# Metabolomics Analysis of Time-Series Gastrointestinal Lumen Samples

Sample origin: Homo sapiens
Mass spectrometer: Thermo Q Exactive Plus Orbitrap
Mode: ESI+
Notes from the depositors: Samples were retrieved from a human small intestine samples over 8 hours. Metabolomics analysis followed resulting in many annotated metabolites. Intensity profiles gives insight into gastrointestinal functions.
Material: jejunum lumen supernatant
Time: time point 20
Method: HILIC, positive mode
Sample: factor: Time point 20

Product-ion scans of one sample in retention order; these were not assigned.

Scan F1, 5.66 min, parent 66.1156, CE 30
#,m/z,интенсивность
1,62.0875,0.01
2,66.1156,1.00

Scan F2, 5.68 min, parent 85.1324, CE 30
#,m/z,интенсивность
1,66.1156,0.47
2,68.1297,1.00
3,85.1324,0.46

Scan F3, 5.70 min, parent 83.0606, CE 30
#,m/z,интенсивность
1,56.0499,0.02
2,83.0606,1.00

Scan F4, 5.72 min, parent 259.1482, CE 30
#,m/z,интенсивность
1,51.2524,0.76
2,77.1658,0.88
3,95.3827,0.82
4,97.1770,0.84
5,105.3328,0.87
6,114.1406,0.95
7,162.5899,0.93
8,170.8600,1.00

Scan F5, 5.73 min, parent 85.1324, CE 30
#,m/z,интенсивность
1,66.1156,0.47
2,68.1297,1.00
3,85.1324,0.47

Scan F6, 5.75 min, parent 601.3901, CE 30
#,m/z,интенсивность
1,253.1951,0.05
2,267.2108,0.15
3,279.2120,0.05
4,321.2589,0.06
5,349.2912,0.14
6,377.2851,0.22
7,502.2997,1.00
8,520.3098,0.19
9,538.3195,0.13

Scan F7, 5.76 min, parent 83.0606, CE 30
#,m/z,интенсивность
1,56.0499,0.02
2,83.0605,1.00

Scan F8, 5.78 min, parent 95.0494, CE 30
#,m/z,интенсивность
1,67.0544,0.20
2,95.0496,1.00

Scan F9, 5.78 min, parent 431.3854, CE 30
#,m/z,интенсивность
1,79.0542,0.87
2,106.1247,0.87
3,162.1121,1.00
4,396.6568,0.92
5,413.2956,0.96

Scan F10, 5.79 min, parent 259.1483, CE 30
#,m/z,интенсивность
1,65.1390,0.83
2,66.2962,0.79
3,73.2360,1.00
4,79.1351,0.88

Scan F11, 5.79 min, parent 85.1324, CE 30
#,m/z,интенсивность
1,66.1156,0.49
2,68.1297,1.00
3,85.1324,0.48

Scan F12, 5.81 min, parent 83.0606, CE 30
#,m/z,интенсивность
1,56.0499,0.02
2,83.0606,1.00

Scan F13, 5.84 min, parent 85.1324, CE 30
#,m/z,интенсивность
1,66.1157,0.47
2,68.1297,1.00
3,85.1324,0.46

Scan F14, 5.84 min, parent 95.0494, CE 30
#,m/z,интенсивность
1,67.0543,0.10
2,95.0493,1.00

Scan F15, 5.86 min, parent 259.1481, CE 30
#,m/z,интенсивность
1,73.0601,0.05
2,76.0558,0.04
3,110.0354,0.42
4,127.0619,1.00
5,128.0459,0.66
6,138.9709,0.04

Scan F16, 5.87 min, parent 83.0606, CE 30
#,m/z,интенсивность
1,56.0499,0.02
2,83.0606,1.00

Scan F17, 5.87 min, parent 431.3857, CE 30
#,m/z,интенсивность
1,59.9569,0.81
2,72.0751,0.76
3,95.0856,1.00
4,107.0868,0.86
5,237.0492,0.91
6,282.0904,0.86
7,331.9266,0.91

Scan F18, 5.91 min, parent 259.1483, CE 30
#,m/z,интенсивность
1,54.0196,0.48
2,90.0899,0.42
3,122.9736,0.43
4,127.0622,1.00

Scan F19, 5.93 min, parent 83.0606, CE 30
#,m/z,интенсивность
1,56.0499,0.02
2,83.0606,1.00

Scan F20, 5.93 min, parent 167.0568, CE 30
#,m/z,интенсивность
1,67.9003,0.01
2,125.1080,0.05
3,167.0571,1.00

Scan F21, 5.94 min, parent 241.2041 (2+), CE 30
#,m/z,интенсивность
1,58.0655,1.00
2,81.0701,0.14
3,84.0808,0.07
4,123.1171,0.30
5,140.1438,0.11
6,241.2043,0.57
7,342.2650,0.56
8,343.2695,0.05

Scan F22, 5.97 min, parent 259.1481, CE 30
#,m/z,интенсивность
1,81.8630,0.88
2,84.0237,1.00
3,125.6314,0.93
4,170.9683,0.98
5,187.1477,0.85

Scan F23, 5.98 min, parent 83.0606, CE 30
#,m/z,интенсивность
1,56.0499,0.02
2,83.0606,1.00

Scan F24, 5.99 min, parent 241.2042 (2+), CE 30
#,m/z,интенсивность
1,58.0655,1.00
2,81.0702,0.12
3,84.0811,0.03
4,123.1174,0.28
5,140.1437,0.09
6,198.1249,0.09
7,241.2040,0.51
8,342.2652,0.65
9,343.2680,0.03

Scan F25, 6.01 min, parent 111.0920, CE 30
#,m/z,интенсивность
1,70.0653,0.21
2,111.0920,1.00

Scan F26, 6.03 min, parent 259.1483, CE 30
#,m/z,интенсивность
1,51.3537,0.96
2,57.3885,0.93
3,59.0872,0.96
4,76.9463,1.00
5,100.6858,0.96

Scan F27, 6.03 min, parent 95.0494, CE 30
#,m/z,интенсивность
1,67.0547,0.14
2,95.0495,1.00

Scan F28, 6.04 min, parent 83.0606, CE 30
#,m/z,интенсивность
1,56.0500,0.02
2,83.0606,1.00

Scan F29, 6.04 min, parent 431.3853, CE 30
#,m/z,интенсивность
1,76.0398,1.00
2,81.0702,0.42
3,94.0908,0.33
4,95.0855,0.32
5,123.1390,0.32
6,151.9702,0.26
7,310.2605,0.42
8,321.0192,0.35
9,338.2548,0.69
10,356.2651,0.56
11,413.2900,0.57

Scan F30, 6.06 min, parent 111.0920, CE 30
#,m/z,интенсивность
1,70.0654,0.23
2,111.0920,1.00

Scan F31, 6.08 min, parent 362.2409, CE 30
#,m/z,интенсивность
1,59.0607,1.00

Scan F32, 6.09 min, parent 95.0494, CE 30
#,m/z,интенсивность
1,67.0542,0.08
2,95.0496,1.00

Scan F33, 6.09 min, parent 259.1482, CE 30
#,m/z,интенсивность
1,58.3159,0.67
2,77.1155,0.73
3,113.4180,0.82
4,124.6153,0.79
5,134.7854,0.77
6,192.7982,0.85
7,210.5410,0.84
8,231.3338,1.00
9,246.7090,0.92

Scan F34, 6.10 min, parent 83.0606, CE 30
#,m/z,интенсивность
1,56.0499,0.02
2,83.0606,1.00

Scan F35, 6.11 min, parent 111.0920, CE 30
#,m/z,интенсивность
1,70.0654,0.22
2,111.0919,1.00

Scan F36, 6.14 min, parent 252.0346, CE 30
#,m/z,интенсивность
1,50.8869,0.03
2,57.9545,0.03
3,152.4169,0.03
4,235.0081,1.00

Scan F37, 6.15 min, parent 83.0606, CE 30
#,m/z,интенсивность
1,56.0498,0.02
2,83.0606,1.00

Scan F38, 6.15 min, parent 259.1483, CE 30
#,m/z,интенсивность
1,54.9582,0.85
2,126.0283,1.00
3,153.0363,0.84
4,207.1371,0.78

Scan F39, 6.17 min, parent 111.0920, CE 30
#,m/z,интенсивность
1,70.0654,0.23
2,111.0920,1.00

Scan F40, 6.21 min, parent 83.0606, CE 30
#,m/z,интенсивность
1,56.0499,0.02
2,83.0606,1.00

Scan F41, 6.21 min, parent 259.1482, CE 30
#,m/z,интенсивность
1,71.0775,0.88
2,96.1203,0.89
3,201.1104,0.85
4,202.0129,0.82
5,240.0402,1.00

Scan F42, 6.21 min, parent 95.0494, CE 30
#,m/z,интенсивность
1,67.0546,0.13
2,95.0495,1.00

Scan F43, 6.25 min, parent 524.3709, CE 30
#,m/z,интенсивность
1,59.0607,1.00

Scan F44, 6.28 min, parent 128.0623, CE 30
#,m/z,интенсивность
1,95.3101,0.01
2,128.0624,1.00

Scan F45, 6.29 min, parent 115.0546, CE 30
#,m/z,интенсивность
1,50.9483,0.03
2,67.0155,0.03
3,72.0810,0.06
4,115.0545,1.00

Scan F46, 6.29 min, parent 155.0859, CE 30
#,m/z,интенсивность
1,153.0704,0.04
2,155.0860,1.00

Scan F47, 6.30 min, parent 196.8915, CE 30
#,m/z,интенсивность
1,155.0856,0.99
2,169.1016,0.87
3,182.1091,1.00

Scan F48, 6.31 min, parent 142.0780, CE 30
#,m/z,интенсивность
1,78.9158,0.04
2,86.0966,0.33
3,90.0790,0.05
4,96.0526,0.19
5,142.0783,1.00

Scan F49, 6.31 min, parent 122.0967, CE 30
#,m/z,интенсивность
1,79.0545,0.01
2,122.0968,1.00

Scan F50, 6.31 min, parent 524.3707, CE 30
#,m/z,интенсивность
1,59.0607,1.00

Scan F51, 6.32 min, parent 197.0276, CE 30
#,m/z,интенсивность
1,196.7630,0.01
2,197.1326,0.03
3,197.1736,1.00
4,197.2170,0.01

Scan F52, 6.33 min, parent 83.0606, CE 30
#,m/z,интенсивность
1,56.0500,0.02
2,83.0606,1.00

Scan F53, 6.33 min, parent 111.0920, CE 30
#,m/z,интенсивность
1,70.0654,0.23
2,111.0920,1.00

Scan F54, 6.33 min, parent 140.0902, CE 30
#,m/z,интенсивность
1,97.0843,0.08
2,113.0792,0.03
3,140.0901,1.00

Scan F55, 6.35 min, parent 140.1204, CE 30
#,m/z,интенсивность
1,97.0842,1.00
2,113.0792,0.27

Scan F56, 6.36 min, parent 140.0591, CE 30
#,m/z,интенсивность
1,97.0842,1.00
2,113.0792,0.31

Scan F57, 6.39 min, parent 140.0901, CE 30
#,m/z,интенсивность
1,97.0842,0.07
2,113.0791,0.03
3,140.0902,1.00

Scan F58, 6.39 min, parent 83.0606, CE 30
#,m/z,интенсивность
1,56.0499,0.02
2,83.0606,1.00

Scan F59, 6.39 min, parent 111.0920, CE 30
#,m/z,интенсивность
1,70.0654,0.23
2,111.0920,1.00

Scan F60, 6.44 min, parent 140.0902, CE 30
#,m/z,интенсивность
1,97.0843,0.08
2,113.0789,0.02
3,140.0902,1.00

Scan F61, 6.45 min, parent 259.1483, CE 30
#,m/z,интенсивность
1,50.6068,0.46
2,51.7038,0.45
3,64.6679,0.42
4,108.5240,0.46
5,121.2348,0.47
6,183.8039,0.43
7,199.5160,1.00
8,215.6031,0.51
9,232.4253,0.47

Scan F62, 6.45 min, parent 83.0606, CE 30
#,m/z,интенсивность
1,56.0499,0.02
2,83.0606,1.00

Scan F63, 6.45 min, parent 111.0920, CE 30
#,m/z,интенсивность
1,70.0653,0.23
2,111.0919,1.00

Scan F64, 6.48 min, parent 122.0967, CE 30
#,m/z,интенсивность
1,79.0543,0.01
2,122.0967,1.00

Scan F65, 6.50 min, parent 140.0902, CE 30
#,m/z,интенсивность
1,97.0842,0.07
2,113.0791,0.02
3,140.0901,1.00

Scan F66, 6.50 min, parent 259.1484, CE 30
#,m/z,интенсивность
1,54.0951,0.77
2,54.6067,1.00
3,57.0374,0.83
4,79.0045,0.77
5,102.1452,0.82
6,154.5886,0.83
7,157.2080,0.79

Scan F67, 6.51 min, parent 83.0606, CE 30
#,m/z,интенсивность
1,56.0498,0.02
2,83.0605,1.00

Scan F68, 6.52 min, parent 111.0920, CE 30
#,m/z,интенсивность
1,70.0653,0.22
2,111.0919,1.00

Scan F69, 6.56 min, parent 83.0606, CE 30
#,m/z,интенсивность
1,56.0498,0.02
2,83.0606,1.00

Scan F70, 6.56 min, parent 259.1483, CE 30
#,m/z,интенсивность
1,74.0422,0.70
2,78.1075,0.77
3,92.9806,0.72
4,222.0910,1.00

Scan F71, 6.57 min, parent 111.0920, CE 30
#,m/z,интенсивность
1,70.0654,0.22
2,111.0920,1.00

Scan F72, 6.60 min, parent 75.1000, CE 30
#,m/z,интенсивность
1,75.0556,0.01
2,75.1000,1.00

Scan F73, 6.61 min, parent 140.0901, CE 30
#,m/z,интенсивность
1,97.0842,0.07
2,113.0793,0.01
3,116.9729,0.01
4,140.0901,1.00

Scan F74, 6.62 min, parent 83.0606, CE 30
#,m/z,интенсивность
1,56.0499,0.02
2,83.0606,1.00

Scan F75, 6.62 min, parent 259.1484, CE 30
#,m/z,интенсивность
1,52.2757,0.67
2,59.9691,0.64
3,93.7062,1.00
4,101.8012,0.83
5,150.7189,0.67

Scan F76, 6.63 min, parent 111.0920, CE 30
#,m/z,интенсивность
1,70.0654,0.21
2,111.0920,1.00

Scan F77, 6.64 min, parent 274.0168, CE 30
#,m/z,интенсивность
1,87.9772,0.70
2,89.9927,0.07
3,144.9990,0.07
4,185.9892,1.00
5,188.0049,0.61
6,196.7747,0.04
7,196.7954,0.05
8,209.0286,0.11
9,213.9837,0.09
10,228.9950,0.03
11,231.0107,0.41
12,274.0177,0.19

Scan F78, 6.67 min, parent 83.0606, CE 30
#,m/z,интенсивность
1,56.0501,0.02
2,83.0606,1.00

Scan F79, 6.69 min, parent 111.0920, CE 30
#,m/z,интенсивность
1,70.0654,0.23
2,111.0920,1.00

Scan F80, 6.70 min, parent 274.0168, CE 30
#,m/z,интенсивность
1,87.9772,0.59
2,89.9930,0.07
3,144.9991,0.11
4,185.9891,1.00
5,188.0049,0.53
6,196.8026,0.12
7,209.0296,0.09
8,213.9853,0.07
9,228.9954,0.04
10,231.0108,0.37
11,274.0156,0.15

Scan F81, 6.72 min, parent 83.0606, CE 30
#,m/z,интенсивность
1,56.0499,0.02
2,83.0606,1.00

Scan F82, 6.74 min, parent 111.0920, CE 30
#,m/z,интенсивность
1,70.0653,0.21
2,111.0920,1.00

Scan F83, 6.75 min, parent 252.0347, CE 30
#,m/z,интенсивность
1,83.0219,0.10
2,207.0125,0.13
3,235.0080,0.08
4,252.0345,1.00

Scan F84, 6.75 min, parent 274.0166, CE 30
#,m/z,интенсивность
1,87.9772,0.73
2,89.9926,0.04
3,142.9821,0.04
4,144.9986,0.06
5,156.1661,0.04
6,185.9893,1.00
7,188.0047,0.69
8,209.0279,0.09
9,213.9849,0.06
10,231.0108,0.46
11,274.0162,0.22

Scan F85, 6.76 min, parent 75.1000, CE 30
#,m/z,интенсивность
1,75.1000,1.00

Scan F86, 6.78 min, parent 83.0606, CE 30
#,m/z,интенсивность
1,56.0499,0.02
2,83.0606,1.00

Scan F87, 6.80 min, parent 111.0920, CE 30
#,m/z,интенсивность
1,70.0654,0.21
2,111.0920,1.00

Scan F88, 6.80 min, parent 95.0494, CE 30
#,m/z,интенсивность
1,67.0543,0.13
2,95.0495,1.00

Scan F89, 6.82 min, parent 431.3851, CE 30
#,m/z,интенсивность
1,128.1699,0.58
2,252.1704,0.67
3,338.2574,0.77
4,390.0873,0.57
5,404.1948,0.60
6,413.2897,1.00

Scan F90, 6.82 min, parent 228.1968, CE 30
#,m/z,интенсивность
1,175.1484,1.00
2,185.0051,0.13
3,190.8526,0.12
4,193.1593,0.47

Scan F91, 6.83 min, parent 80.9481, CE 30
#,m/z,интенсивность
1,79.0547,0.15
2,80.9481,1.00
